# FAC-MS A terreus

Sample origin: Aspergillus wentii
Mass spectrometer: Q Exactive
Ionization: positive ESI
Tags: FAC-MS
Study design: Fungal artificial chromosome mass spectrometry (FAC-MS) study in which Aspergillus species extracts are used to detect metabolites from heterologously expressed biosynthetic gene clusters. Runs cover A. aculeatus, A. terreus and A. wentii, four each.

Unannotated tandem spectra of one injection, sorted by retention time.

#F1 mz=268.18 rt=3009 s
{"mz": [83.0860, 95.0858, 98.9844, 157.0644, 171.0800, 185.0956, 187.0875, 196.0928, 197.0956, 199.1112, 211.1111, 213.1268, 215.1425, 225.1266, 226.1349, 227.1425, 228.2316, 239.1423, 241.1581, 253.1579, 254.1613, 268.1813],
 "intensity": [5, 5, 6, 15, 10, 7, 7, 7, 9, 83, 6, 27, 8, 5, 5, 20, 14, 8, 6, 100, 15, 33]}

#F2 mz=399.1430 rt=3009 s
{"mz": [67.0548, 69.0705, 81.0703, 83.0859, 93.0700, 95.0858, 109.1012, 285.0750, 286.0808, 296.2939, 297.0385, 298.0418, 319.1935, 339.1212, 339.1915, 340.1288, 340.1949, 355.1525, 357.2025, 367.1163, 368.1197, 399.1426],
 "intensity": [3, 3, 4, 4, 2, 6, 3, 23, 4, 10, 100, 13, 3, 7, 10, 3, 3, 13, 5, 51, 11, 4]}

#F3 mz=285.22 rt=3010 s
{"mz": [93.0702, 95.0858, 107.0857, 159.0801, 161.0957, 163.0749, 173.0593, 173.0957, 181.0855, 183.1165, 187.0749, 215.1061, 216.1094, 225.1632, 229.1217, 243.1375, 243.1737, 249.1630, 257.1892, 267.1736, 267.2099, 285.2194],
 "intensity": [4, 4, 6, 4, 4, 13, 5, 4, 10, 4, 4, 100, 13, 7, 12, 5, 4, 4, 6, 15, 8, 6]}

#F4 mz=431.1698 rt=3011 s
{"mz": [69.0703, 81.0703, 86.0968, 93.0700, 95.0857, 98.9843, 107.0856, 109.1011, 285.0746, 286.0798, 297.0383, 298.0417, 311.2928, 319.1929, 337.2032, 339.1211, 340.1270, 355.1522, 356.1550, 367.1159, 368.1193, 399.1428],
 "intensity": [2, 3, 2, 2, 4, 7, 3, 3, 16, 2, 79, 11, 5, 4, 2, 10, 3, 14, 3, 100, 22, 6]}

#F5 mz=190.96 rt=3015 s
{"mz": [59.0498, 106.9046, 108.9043, 110.0088, 121.0284, 128.0190, 131.0853, 145.1010, 147.9308, 149.0230, 149.9304, 150.0263, 150.9336, 167.9408, 173.0957, 190.9568],
 "intensity": [5, 2, 100, 5, 1, 8, 1, 1, 1, 56, 96, 7, 1, 2, 1, 3]}

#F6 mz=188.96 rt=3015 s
{"mz": [106.9046, 125.0959, 147.9307, 148.9341, 149.0230, 165.9413, 173.0830, 188.9573],
 "intensity": [100, 1, 97, 1, 35, 3, 1, 3]}

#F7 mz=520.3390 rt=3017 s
{"mz": [60.0815, 81.0703, 86.0968, 104.1071, 105.1105, 124.9997, 184.0729, 185.0763, 258.1095, 337.2727, 460.2523, 502.3283],
 "intensity": [3, 1, 11, 65, 2, 3, 100, 4, 1, 1, 1, 2]}

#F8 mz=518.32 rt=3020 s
{"mz": [69.0704, 81.0703, 86.0968, 95.0856, 104.1071, 105.1104, 146.9814, 149.0446, 184.0727, 281.0508, 299.0615, 313.2724, 314.2765, 379.3310, 415.2223, 459.2474, 460.2509],
 "intensity": [2, 2, 16, 3, 100, 3, 20, 2, 8, 2, 2, 14, 3, 2, 2, 71, 12]}

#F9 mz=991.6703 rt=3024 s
{"mz": [86.0968, 104.1071, 105.1105, 124.9996, 184.0729, 185.0763, 258.1092, 313.2729, 478.3284, 479.3315, 496.3386, 497.3422],
 "intensity": [8, 71, 3, 2, 100, 3, 2, 2, 13, 2, 20, 3]}

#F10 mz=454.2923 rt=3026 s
{"mz": [57.0707, 62.0607, 67.0548, 69.0705, 71.0861, 81.0704, 83.0860, 95.0859, 97.1014, 98.9845, 109.1013, 121.1013, 123.1169, 135.1165, 155.0101, 165.1272, 282.2784, 283.2823, 313.2728, 314.2762, 338.2754, 339.2894],
 "intensity": [2, 9, 3, 3, 2, 7, 4, 7, 2, 3, 4, 2, 2, 1, 13, 2, 8, 1, 100, 18, 2, 2]}

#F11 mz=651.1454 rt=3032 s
{"mz": [69.0705, 81.0703, 83.0859, 86.0968, 93.0702, 95.0858, 104.1072, 107.0856, 109.1013, 139.1114, 167.1064, 184.0728, 209.0440, 269.1882, 283.0591, 284.0628, 337.0664, 337.2326, 338.0702],
 "intensity": [1, 3, 1, 3, 1, 3, 1, 1, 3, 1, 2, 22, 3, 1, 15, 1, 100, 1, 12]}

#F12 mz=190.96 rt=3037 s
{"mz": [59.0498, 106.9047, 108.9043, 110.0087, 121.0285, 128.0190, 147.9307, 149.0230, 149.9304, 150.0263, 150.9337, 167.9410, 173.0957, 190.9568],
 "intensity": [5, 2, 100, 3, 1, 4, 1, 50, 93, 7, 1, 3, 1, 3]}

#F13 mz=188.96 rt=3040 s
{"mz": [106.9046, 147.9307, 148.9337, 149.0229, 165.9414, 188.9571],
 "intensity": [100, 95, 1, 26, 3, 3]}

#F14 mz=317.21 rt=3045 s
{"mz": [119.0854, 134.0597, 173.1320, 201.1268, 209.0704, 215.1059, 274.1090, 283.0594, 284.0627, 285.0647, 286.0674, 286.1084, 290.1165, 300.1012, 302.1040, 315.1117],
 "intensity": [1, 2, 2, 1, 3, 2, 1, 10, 46, 100, 10, 3, 2, 1, 3, 1]}

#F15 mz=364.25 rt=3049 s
{"mz": [81.0703, 95.0858, 107.0856, 109.1013, 119.0854, 133.1009, 139.1113, 143.0852, 149.0957, 151.1114, 153.1270, 159.1164, 161.0957, 163.1113, 189.1269, 227.1788, 241.1944, 251.1788, 269.1892, 270.1925, 287.1997, 288.2030],
 "intensity": [2, 4, 2, 3, 2, 2, 2, 4, 6, 2, 2, 5, 15, 6, 3, 3, 3, 5, 14, 2, 100, 18]}

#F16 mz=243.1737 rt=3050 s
{"mz": [50.9219, 81.0703, 83.0860, 85.1015, 95.0859, 105.0700, 109.1013, 159.0802, 173.0957, 174.0990, 179.0168, 187.1113, 188.0226, 188.1148, 200.2005, 201.1270, 201.2039, 202.2070, 225.1269, 225.1628, 227.1426, 243.1738],
 "intensity": [2, 2, 2, 1, 3, 1, 2, 2, 100, 11, 1, 9, 5, 1, 2, 2, 10, 1, 1, 2, 2, 84]}

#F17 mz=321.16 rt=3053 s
{"mz": [83.0860, 173.0958, 174.0991, 187.1114, 197.0955, 201.1271, 215.1426, 216.1460, 233.0723, 243.1738, 244.1771, 251.0826, 267.1737, 287.2000, 303.1502, 304.1536],
 "intensity": [1, 45, 4, 4, 1, 1, 13, 2, 6, 100, 17, 2, 2, 1, 5, 1]}

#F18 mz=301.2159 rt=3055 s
{"mz": [81.0703, 95.0859, 109.1013, 123.1168, 153.0542, 199.1477, 205.1219, 213.1270, 227.1425, 241.1582, 242.1659, 255.1737, 255.2101, 265.1945, 269.0438, 270.0473, 273.1843, 283.0594, 283.1687, 283.2049, 284.0628, 301.2155],
 "intensity": [4, 5, 4, 4, 3, 6, 3, 4, 23, 10, 100, 5, 8, 3, 29, 4, 8, 49, 7, 8, 8, 24]}

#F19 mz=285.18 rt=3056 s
{"mz": [83.0859, 147.0800, 161.0594, 169.1008, 173.0592, 187.0749, 187.1112, 197.0955, 200.0826, 203.1062, 205.1217, 215.1060, 216.1093, 229.1216, 230.1246, 243.1374, 243.1736, 257.1892, 267.1735, 267.2098, 285.1840],
 "intensity": [1, 3, 1, 2, 5, 3, 2, 3, 2, 1, 2, 100, 12, 9, 1, 3, 1, 3, 2, 1, 22]}

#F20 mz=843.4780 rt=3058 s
{"mz": [81.0703, 86.0968, 95.0858, 184.0730, 293.1869, 311.1971, 337.1765, 355.1863, 371.2339, 389.2437, 397.2138, 415.2240, 416.2280, 433.2345, 434.2382],
 "intensity": [2, 1, 2, 29, 2, 6, 1, 4, 4, 12, 13, 64, 11, 100, 17]}

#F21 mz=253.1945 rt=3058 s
{"mz": [69.0704, 81.0703, 83.0859, 85.1016, 95.0858, 109.1012, 141.0695, 155.0851, 157.1008, 159.1164, 169.1008, 171.1164, 173.1321, 183.1164, 184.1197, 197.1320, 198.1351, 211.1477, 253.1944],
 "intensity": [1, 1, 1, 1, 2, 1, 2, 2, 2, 1, 4, 1, 1, 100, 12, 11, 1, 3, 34]}

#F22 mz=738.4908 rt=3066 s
{"mz": [67.0547, 81.0703, 95.0857, 107.0856, 109.1011, 121.1010, 123.1166, 147.1163, 161.0954, 175.1113, 189.1267, 209.0439, 209.1318, 213.1267, 227.1422, 255.2098, 265.1941, 283.2047, 284.2081, 301.2151, 343.2250, 344.2288],
 "intensity": [4, 5, 7, 3, 3, 3, 3, 3, 3, 3, 5, 3, 3, 4, 3, 7, 7, 40, 6, 2, 100, 15]}

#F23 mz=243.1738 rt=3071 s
{"mz": [50.9222, 69.0704, 81.0703, 83.0860, 95.0858, 105.0700, 109.1012, 119.0854, 159.0801, 159.1163, 171.1164, 173.0957, 173.1320, 174.0990, 183.1164, 187.1113, 187.1476, 201.1270, 201.2038, 225.1632, 226.1665, 243.1737],
 "intensity": [1, 1, 2, 2, 3, 2, 1, 2, 2, 1, 2, 100, 2, 11, 3, 9, 1, 2, 2, 11, 1, 86]}

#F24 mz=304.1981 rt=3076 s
{"mz": [69.0704, 161.0593, 175.0751, 197.1320, 202.1349, 215.1062, 217.1217, 218.1250, 228.1506, 229.1218, 230.1298, 243.1374, 255.1736, 256.1769, 270.1970, 271.1697, 271.2003, 272.2036, 273.0749, 285.1841, 286.1916, 287.1956],
 "intensity": [3, 4, 3, 7, 4, 4, 83, 27, 6, 6, 4, 5, 27, 11, 100, 3, 50, 5, 6, 6, 12, 5]}

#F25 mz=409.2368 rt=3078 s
{"mz": [69.0705, 79.0548, 81.0704, 83.0860, 91.0547, 93.0703, 95.0859, 105.0701, 107.0858, 109.1015, 119.0856, 133.0646, 145.1010, 159.1166, 171.1167, 183.1166, 185.1324, 197.1324, 211.1479, 223.1480, 225.1635, 237.1633],
 "intensity": [72, 44, 100, 47, 68, 49, 93, 68, 47, 46, 41, 47, 43, 47, 60, 42, 43, 59, 55, 50, 65, 43]}

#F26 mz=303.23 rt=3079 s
{"mz": [161.0594, 183.1166, 197.1322, 202.1350, 211.1478, 217.1219, 218.1251, 228.1506, 229.1218, 230.1299, 241.1581, 243.1375, 255.1738, 256.1771, 267.2103, 270.1971, 271.1691, 271.2005, 285.1843, 285.2207, 286.1920, 287.1954],
 "intensity": [4, 3, 10, 3, 3, 77, 11, 6, 5, 4, 3, 5, 23, 5, 3, 100, 3, 21, 4, 3, 11, 3]}

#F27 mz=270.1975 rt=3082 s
{"mz": [69.0705, 81.0704, 83.0860, 95.0858, 109.1013, 157.0645, 171.0801, 185.0957, 199.1114, 200.1141, 201.1269, 202.1348, 203.1382, 213.1269, 214.1356, 227.1425, 228.1508, 241.1582, 242.1659, 255.1737, 256.1771, 270.1966],
 "intensity": [2, 4, 2, 6, 4, 9, 7, 2, 17, 4, 2, 22, 2, 11, 4, 15, 12, 10, 4, 100, 14, 39]}

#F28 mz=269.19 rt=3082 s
{"mz": [81.0703, 95.0858, 157.0645, 171.0800, 185.0957, 187.1113, 199.1113, 200.1141, 202.1347, 213.1268, 214.1353, 215.1425, 227.1425, 228.1506, 228.2317, 241.1580, 242.1660, 251.1788, 253.1582, 254.1616, 255.1736, 269.1892],
 "intensity": [2, 2, 17, 10, 3, 3, 31, 3, 21, 17, 5, 2, 28, 13, 4, 14, 4, 3, 4, 2, 100, 79]}

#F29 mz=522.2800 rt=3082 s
{"mz": [60.0815, 81.0704, 86.0969, 88.0397, 95.0859, 98.9845, 104.1072, 105.1105, 106.0500, 120.0807, 124.9997, 155.0101, 184.0730, 185.0763, 233.1644, 258.1098, 267.1488, 337.2724, 338.2762, 339.2883, 504.3441],
 "intensity": [3, 1, 12, 4, 2, 1, 68, 2, 2, 3, 3, 1, 100, 4, 2, 1, 2, 6, 1, 3, 3]}

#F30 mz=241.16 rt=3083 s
{"mz": [59.0498, 69.0705, 81.0704, 83.0860, 88.0761, 95.0858, 97.1015, 103.0756, 109.1012, 121.1011, 171.0800, 171.1164, 172.0834, 185.0957, 185.1321, 199.1114, 200.2004, 201.1018, 201.2039, 223.1474, 227.1428, 241.1580],
 "intensity": [2, 2, 2, 4, 1, 3, 1, 3, 2, 2, 100, 2, 10, 7, 5, 2, 40, 2, 3, 2, 3, 41]}
